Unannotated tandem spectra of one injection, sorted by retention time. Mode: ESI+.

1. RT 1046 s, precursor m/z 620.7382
strong (>30%): 577.9369 568.7531
medium (5-30%): 603.2819 569.4839 534.7304 526.0649 466.2398 380.1748 345.1562 259.1020 173.1382 155.1079
weak (<5%): 579.2151 560.2397 535.3979 517.3205 430.9871 276.2584

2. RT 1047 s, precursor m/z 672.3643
strong (>30%): 655.4531 654.6887 653.5139 621.4390 620.7591 611.9713
medium (5-30%): 577.8865 569.0193 552.3152 510.4644 431.0977 380.2577 345.1458 294.2900 259.1573 240.9944 173.1425 155.0850

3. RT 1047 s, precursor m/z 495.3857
strong (>30%): 327.3145 301.2086 257.2302 177.1445
medium (5-30%): 451.3879 408.4605 407.4608 328.3215 309.2478 302.3336 265.2355 258.2823 239.2649 221.1498 213.2659
weak (<5%): 477.2080 389.2126 283.2364

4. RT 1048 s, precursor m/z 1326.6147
strong (>30%): 1291.5101 1223.3359 947.1186 879.3214 861.2321 793.2259 775.3213 756.7748 707.1258 689.2325 670.9262 603.3090 584.9670 517.1931 498.8794 431.2465 345.1840 326.9491

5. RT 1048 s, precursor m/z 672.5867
strong (>30%): 655.5651 654.6720 653.4816 621.4081 620.6931
medium (5-30%): 612.4536 611.6781 577.8689 569.0431 517.2192 510.4127 466.2404 431.1606 380.3503 345.1733 276.1693 259.1757 241.0448

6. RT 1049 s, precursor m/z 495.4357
strong (>30%): 327.2576 301.2294 257.3176 133.1484
medium (5-30%): 451.4378 407.3700 328.2081 309.2286 302.3198 265.2530 258.2839 239.2805 227.2887 221.1223 213.0197 177.1653
weak (<5%): 452.4754 408.4579

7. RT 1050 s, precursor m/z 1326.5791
strong (>30%): 1292.1290 1291.4758 1223.4186 1033.2301 947.1603 861.2236 842.8822 775.2169 707.3214 689.2782 670.8712 603.2655 584.7068 535.2577 517.1539 431.2405 345.1036 327.0074

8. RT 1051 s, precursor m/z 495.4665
strong (>30%): 327.3077 301.2225 257.2188
medium (5-30%): 451.4389 408.4325 407.4192 328.2693 309.2419 302.3775 283.3243 265.1223 213.2104 177.1537
weak (<5%): 452.3959 389.0770 258.3004 239.1170 178.1639

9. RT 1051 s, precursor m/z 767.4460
strong (>30%): 384.3309
medium (5-30%): 749.5978 748.8345 748.0817 714.3896 713.7443 704.9262 662.0296
weak (<5%): 764.7054 750.6572 747.1307 715.3322 705.8828 552.1441 431.2890 368.3773 345.1356 259.1874

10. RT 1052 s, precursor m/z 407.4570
strong (>30%): 361.4391
medium (5-30%): 389.2523
weak (<5%): 390.4012 388.3936 387.4075 363.3672

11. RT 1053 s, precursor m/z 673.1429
strong (>30%): 655.5858 654.6534 621.0555 612.0283
medium (5-30%): 656.5009 622.3470 612.9019 577.9194 568.9490 510.5798 431.2849 380.3473 345.1888 259.1189 173.0941
weak (<5%): 603.3649 517.2875 466.3300

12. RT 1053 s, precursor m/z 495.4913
strong (>30%): 327.2899 301.2150 257.2039 177.1469 133.1132
medium (5-30%): 451.4934 407.4215 328.3179 309.2521 302.2828 283.2808 265.2189 258.2499 239.2659 221.2083 213.1848 117.1327
weak (<5%): 408.4611

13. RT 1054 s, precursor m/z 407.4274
strong (>30%): 360.4276
medium (5-30%): 361.4225
weak (<5%): 239.2771

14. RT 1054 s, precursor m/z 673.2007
strong (>30%): 655.4714 654.6729 620.9463
medium (5-30%): 656.4283 621.9584 612.9581 611.9501 569.0360 466.2887 380.1735 345.1924 259.1516 173.1673
weak (<5%): 623.1540 577.6749 517.3303 510.5504 155.1438

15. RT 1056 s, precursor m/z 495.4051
strong (>30%): 327.2622 301.2337 257.2954 133.0924
medium (5-30%): 451.4922 408.3789 407.3535 328.3352 309.2516 302.3110 283.2891 265.1509 221.1241 213.0954 177.1746
weak (<5%): 452.5113 239.1887 117.1039

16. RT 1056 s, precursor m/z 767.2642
strong (>30%): 713.9047 384.2674
medium (5-30%): 749.1958 748.0198 714.9548 705.6010 704.7402 661.9717 345.2484
weak (<5%): 765.6625 764.7039 750.4360 671.1216 517.2780 431.2469 380.1055 369.4512 259.2601

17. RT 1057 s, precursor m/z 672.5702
strong (>30%): 654.9201 653.5823 620.9251
medium (5-30%): 656.0505 654.2745 621.8478 612.5521 611.6077 569.0159 510.5454 345.2492 259.0590
weak (<5%): 577.8145 466.3744 431.3477 380.1483 277.2257 173.0413

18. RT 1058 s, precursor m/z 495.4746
strong (>30%): 327.3300 301.2475 257.2318 177.1180 133.1053
medium (5-30%): 451.3977 408.5021 328.3446 309.1745 302.3007 265.1434 258.2487 221.1691 213.1398
weak (<5%): 452.3709 389.1402 283.2899 239.1983

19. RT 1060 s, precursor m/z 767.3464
strong (>30%): 384.2361
medium (5-30%): 749.5704 748.5201 747.7607 714.4775 713.7339 705.0376
weak (<5%): 764.9013 751.6240 750.5883 715.4507 705.9014 661.9062 466.2808 431.2199 406.4296 345.2213 259.1974

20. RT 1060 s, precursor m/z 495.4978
strong (>30%): 327.2642 301.1966 257.2271 177.2124 133.1205
medium (5-30%): 479.4029 477.3652 451.4858 408.3888 407.3703 328.2834 309.2701 302.2972 283.2561 265.2193 227.2128 221.1695 213.1905

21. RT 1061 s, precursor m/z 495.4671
strong (>30%): 327.3055 301.2438 257.2349 177.2002 133.1675
medium (5-30%): 451.4659 407.3402 328.3788 309.2832 302.3608 283.2971 265.1660 221.2313 213.0988
weak (<5%): 408.4380 363.4351 239.2422 111.1441

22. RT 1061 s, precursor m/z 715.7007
strong (>30%): 698.4526 697.7075 664.4893 663.6832 654.8099
medium (5-30%): 689.2857 655.4638 620.9259 611.9799 603.3530 517.2982 466.1554 431.1982 380.1992 345.2256 294.1790 276.2411 259.1155

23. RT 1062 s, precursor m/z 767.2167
strong (>30%): 384.3516
medium (5-30%): 750.3555 749.2229 747.9396 714.5366 713.7766 704.9813 368.3712
weak (<5%): 764.5789 751.3664 715.6699 705.7354 670.9025 662.0071 406.4664 369.3553 345.2964 259.1608

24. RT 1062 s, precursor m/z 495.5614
strong (>30%): 327.3583 301.2509 257.2088 177.1761 133.1120
medium (5-30%): 477.3210 476.3868 451.3437 407.3994 328.3838 309.2483 283.3391 265.1159 239.2477 221.2755 213.1761
weak (<5%): 479.4758 258.3098

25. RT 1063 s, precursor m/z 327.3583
strong (>30%): 221.1622 133.0634
medium (5-30%): 309.3171 283.2278 239.2422
weak (<5%): 310.1552 265.1765 222.2654 177.9358 134.1161

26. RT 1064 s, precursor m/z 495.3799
strong (>30%): 327.2800 301.2239 257.1945 133.1441
medium (5-30%): 451.3869 407.4059 328.2390 309.2001 302.2731 265.2748 258.2892 221.1696 213.2678 177.1048
weak (<5%): 452.4312 283.3022 239.2636 111.1466

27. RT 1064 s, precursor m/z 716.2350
strong (>30%): 698.0056 663.9391
medium (5-30%): 698.9604 664.9950 655.5043 654.6985 620.9765 612.0279 517.2377 466.3126 431.2119 380.1614 345.1337 259.2487
weak (<5%): 603.2946 276.2302 240.9414 155.1777

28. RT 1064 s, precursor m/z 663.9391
strong (>30%): 620.8870 611.9798
medium (5-30%): 646.3160 621.7128 612.8612 603.9852 603.1342 578.5007 577.6382 569.0302 517.1246 431.2763 380.0923 345.2034 259.1627 240.8486 155.1217
weak (<5%): 466.2834

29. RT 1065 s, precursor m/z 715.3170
strong (>30%): 698.5100 697.8204 664.4548 663.7972 654.8528 259.1649
medium (5-30%): 689.2133 655.5989 620.9673 611.6934 603.1852 552.3461 517.2546 466.2677 431.3371 380.2914 345.2503 155.1039

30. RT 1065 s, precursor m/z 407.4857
strong (>30%): 360.4241
medium (5-30%): 361.4220
weak (<5%): 391.4100 389.3488 362.3814 239.2508

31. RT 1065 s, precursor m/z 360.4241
strong (>30%): 147.0414
medium (5-30%): 358.5157 303.3272 149.2807

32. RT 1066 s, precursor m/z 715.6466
strong (>30%): 698.5114 697.7603 664.4816 663.7316 655.0672
medium (5-30%): 655.9514 620.9152 612.4865 611.7746 552.4106 517.3198 466.2320 431.2336 380.2040 345.2532 276.2155 259.1440 155.1588

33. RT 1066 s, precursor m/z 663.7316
strong (>30%): 621.4245 620.6120 612.0225
medium (5-30%): 654.8267 646.3732 613.1200 603.2595 578.0675 568.9260 552.3491 525.9134 431.2717 380.3238 345.2640 276.0720 259.2384 241.2902 155.1399

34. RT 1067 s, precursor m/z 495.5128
strong (>30%): 327.3049 301.2499 257.2618
medium (5-30%): 451.4969 407.4172 328.2664 309.2681 283.2761 265.2435 258.2364 239.2720 221.2414 213.1201 177.2132
weak (<5%): 408.3385 363.2553 345.0735 227.2186

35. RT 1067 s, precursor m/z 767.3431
strong (>30%): 384.4019
medium (5-30%): 749.4271 748.4332 714.0081 368.3942
weak (<5%): 764.6546 751.5692 750.6203 747.7273 714.9747 705.7275 704.7567 662.0560 382.3318 369.3585 345.3492 321.3865 259.2529

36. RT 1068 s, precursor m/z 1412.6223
strong (>30%): 1309.3214 1033.1797 947.2451 861.2664 843.0439 775.2892 757.0028 707.2284 689.2126 670.9125 603.3085 585.0045 517.1910 498.9471 431.1618 412.8251 345.2768 326.8624

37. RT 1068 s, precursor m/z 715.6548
strong (>30%): 698.0113 664.4865 663.6877 655.0792
medium (5-30%): 698.9020 665.6481 656.0272 620.9536 612.5287 611.7827 552.3267 517.2089 466.3462 431.3784 380.2354 345.1956 276.2479 259.1614

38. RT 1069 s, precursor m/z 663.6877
strong (>30%): 621.4554 620.6564 612.0154
medium (5-30%): 622.4581 603.3121 577.8325 569.4326 568.7693 525.9756 517.1209 431.0169 380.1795 345.2068 276.2956 259.1447 241.1578 173.1497 155.0447

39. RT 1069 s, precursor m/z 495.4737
strong (>30%): 327.2690 301.2534 257.2418 177.1274 133.0498
medium (5-30%): 451.4728 407.3212 328.2991 309.3459 302.2739 265.1873 239.1168 221.2097 213.2032
weak (<5%): 408.4800 283.3112 258.3058 111.1402

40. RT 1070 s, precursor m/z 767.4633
strong (>30%): 384.3291
medium (5-30%): 749.2012 714.2713
weak (<5%): 764.6403 751.6816 750.8066 749.8334 748.4095 747.7901 747.0485 715.4052 713.6117 705.9252 704.9272 671.2756 382.2950 380.2322 259.1640

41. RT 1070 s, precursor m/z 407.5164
strong (>30%): 405.4561 391.3880 389.4464 388.7300 239.2132
medium (5-30%): 403.2681 349.3056 330.9907 301.3551 291.3498 273.1503 252.1457 209.2094 190.9790 163.1938
weak (<5%): 374.8053 371.3448 240.2017

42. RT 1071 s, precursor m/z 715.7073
strong (>30%): 698.6375 663.9719
medium (5-30%): 697.7414 664.8541 655.4379 654.7602 621.1683 612.4827 611.7466 603.2787 466.1667 431.3042 345.1331 259.1088
weak (<5%): 552.1658 380.2905 276.2229 155.1882

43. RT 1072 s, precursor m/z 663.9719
strong (>30%): 621.4088 620.7393 611.9348
medium (5-30%): 577.9659 568.8297 535.1698 466.2407 431.2536 380.3728 345.1618 276.2576 259.1586 155.0272
weak (<5%): 646.3857 612.7985 517.2111 294.2815 241.1155

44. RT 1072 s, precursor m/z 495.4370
strong (>30%): 327.2960 301.2831 257.1924
medium (5-30%): 451.4279 407.4401 328.3730 309.2612 302.3183 283.1606 265.2857 221.1300 213.1698 177.1257 111.1382
weak (<5%): 452.4515 408.4621 258.2173 227.2373

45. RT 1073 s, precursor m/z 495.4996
strong (>30%): 327.2202 301.1896 257.2891 133.0921
medium (5-30%): 479.3244 477.3427 476.3957 451.3929 407.4478 328.3624 309.3838 302.2426 283.3081 265.1036 239.2641 227.2643 221.2440 213.1250

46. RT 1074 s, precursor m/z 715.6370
strong (>30%): 698.5160 697.7219 664.4365 663.6572 655.0095
medium (5-30%): 655.8215 620.9490 612.4896 611.6902 552.3854 517.2755 466.2192 431.2173 380.0796 345.2867 259.0804 240.9921 155.0354

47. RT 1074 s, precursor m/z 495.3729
strong (>30%): 327.3055 301.2743 257.2237
medium (5-30%): 451.3278 328.2836 309.2893 302.3242 283.2958 265.2114 239.1808 221.2740 177.1822
weak (<5%): 452.5322 389.4247 345.1005 258.3028 227.2343 205.1027

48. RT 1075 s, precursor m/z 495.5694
strong (>30%): 327.2766 301.2805 257.2264 177.1059 133.1219
medium (5-30%): 479.4150 476.4636 451.4746 407.4615 328.3087 309.2671 302.3212 283.2370 265.2598 227.2459 221.2276 213.1466 117.0796

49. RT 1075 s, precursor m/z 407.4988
strong (>30%): 360.3576
medium (5-30%): 361.4039
weak (<5%): 405.9383 391.4768 239.2747

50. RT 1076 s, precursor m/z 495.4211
strong (>30%): 327.2459 301.2357 257.2132 177.2205
medium (5-30%): 451.4254 407.4232 328.3773 309.2506 302.3268 283.2628 265.2212 239.2324 221.1866 213.1519
weak (<5%): 452.4621 258.2308 227.2430 169.0895

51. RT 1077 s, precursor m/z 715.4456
strong (>30%): 698.0758 663.9473
medium (5-30%): 698.9429 664.8159 655.4262 654.7214 611.9841 517.2535 466.1534 431.2701 380.2686 345.1619 276.2567 259.1007 155.0753
weak (<5%): 621.3884 620.6165 173.0416

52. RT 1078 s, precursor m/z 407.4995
strong (>30%): 360.4467
weak (<5%): 391.2274

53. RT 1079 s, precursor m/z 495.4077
strong (>30%): 327.2518 301.1914 133.1288
medium (5-30%): 451.4137 407.3725 328.2013 309.2556 302.2191 265.2241 221.1263 213.2318 177.0923
weak (<5%): 477.2035 452.4671 408.4584 363.3321 283.1833 258.3133

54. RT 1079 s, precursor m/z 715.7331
strong (>30%): 698.0878 663.8979
medium (5-30%): 699.0148 664.9610 655.4764 654.7938 621.1093 612.0086 603.2223 517.3741 466.1311 431.2312 380.1836 345.1654 276.2572 259.1473
weak (<5%): 552.3320 155.1626

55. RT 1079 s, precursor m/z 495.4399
strong (>30%): 327.2675 301.2221 257.2003 177.2094 133.0566
medium (5-30%): 479.4441 476.7050 451.4096 407.4120 328.2979 309.2262 302.2642 283.2710 265.2308 239.1929 227.2032 221.1717 213.1400

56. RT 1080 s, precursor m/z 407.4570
strong (>30%): 360.3548
medium (5-30%): 361.3957
weak (<5%): 239.1511

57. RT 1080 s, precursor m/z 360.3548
strong (>30%): 346.3579 343.3986 165.0455 147.0919
medium (5-30%): 331.3835 268.2149

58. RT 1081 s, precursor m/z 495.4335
strong (>30%): 327.2255 301.1871 257.2529 133.1355
medium (5-30%): 451.4688 407.3285 328.2883 309.2742 302.2153 283.1959 265.2314 239.1957 221.1395 213.0423
weak (<5%): 452.4708 408.4652 222.1911 161.1479

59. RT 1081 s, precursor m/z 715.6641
strong (>30%): 698.6204 663.9203
medium (5-30%): 697.7477 696.5869 664.8841 655.5459 654.6861 620.9188 611.9565 517.1834 466.2598 431.2010 345.1510 259.0976 155.1257
weak (<5%): 380.2670 276.3322 241.0784

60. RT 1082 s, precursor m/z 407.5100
strong (>30%): 360.3902
medium (5-30%): 361.3582
weak (<5%): 362.4417

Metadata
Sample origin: Natrarchaeobius chitinivorans
Acquired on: LTQ XL
Material: archaeal biomass lipid extract
Setting: hypersaline lake isolate
Dataset: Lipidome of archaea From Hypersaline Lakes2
